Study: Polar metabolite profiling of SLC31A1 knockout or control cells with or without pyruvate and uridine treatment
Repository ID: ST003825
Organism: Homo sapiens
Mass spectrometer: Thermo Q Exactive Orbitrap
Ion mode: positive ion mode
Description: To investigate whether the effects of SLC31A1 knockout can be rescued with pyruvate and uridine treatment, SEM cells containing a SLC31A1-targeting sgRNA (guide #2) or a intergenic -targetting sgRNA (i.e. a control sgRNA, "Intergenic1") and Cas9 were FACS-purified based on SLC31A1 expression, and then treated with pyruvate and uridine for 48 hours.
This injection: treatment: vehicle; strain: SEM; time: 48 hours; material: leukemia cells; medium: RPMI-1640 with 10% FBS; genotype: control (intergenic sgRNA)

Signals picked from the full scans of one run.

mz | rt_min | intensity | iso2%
115.050 | 4.39 | 2.5e4 | -
222.097 | 4.42 | 2.4e5 | -
146.118 | 4.42 | 3.2e4 | -
172.097 | 4.42 | 2.6e4 | -
536.166 | 4.42 | 2.4e4 | -
766.530 | 4.44 | 3.9e4 | -
750.534 | 4.44 | 3.6e4 | -
832.580 | 4.44 | 3.3e4 | -
413.951 | 4.44 | 3.2e4 | -
435.937 | 4.44 | 3.0e4 | -
905.588 | 4.44 | 2.9e4 | -
806.563 | 4.44 | 2.8e4 | -
187.180 | 4.47 | 1.7e5 | -
780.582 | 4.47 | 2.8e4 | -
230.113 | 4.47 | 2.8e4 | -
795.601 | 4.47 | 2.8e4 | -
442.036 | 4.49 | 1.3e5 | -
158.117 | 4.49 | 1.2e5 | -
311.185 | 4.49 | 4.0e4 | -
791.555 | 4.49 | 3.8e4 | -
414.235 | 4.49 | 3.1e4 | -
333.152 | 4.49 | 2.4e4 | -
229.154 | 4.52 | 4.0e4 | -
205.071 | 4.52 | 3.2e4 | -
142.086 | 4.52 | 2.5e4 | -
217.071 | 4.54 | 6.4e4 | -
718.533 | 4.54 | 2.7e4 | -
745.553 | 4.56 | 2.9e4 | -
838.620 | 4.59 | 3.1e4 | -
768.581 | 4.59 | 3.0e4 | -
157.170 | 4.59 | 2.8e4 | -
174.057 | 4.59 | 2.4e4 | -
187.108 | 4.61 | 5.8e4 | -
103.054 | 4.61 | 4.8e4 | -
192.138 | 4.61 | 3.1e4 | -
835.599 | 4.61 | 2.6e4 | -
281.139 | 4.61 | 2.5e4 | -
367.003 | 4.61 | 2.4e4 | -
232.101 | 4.64 | 3.5e4 | -
153.091 | 4.64 | 2.8e4 | -
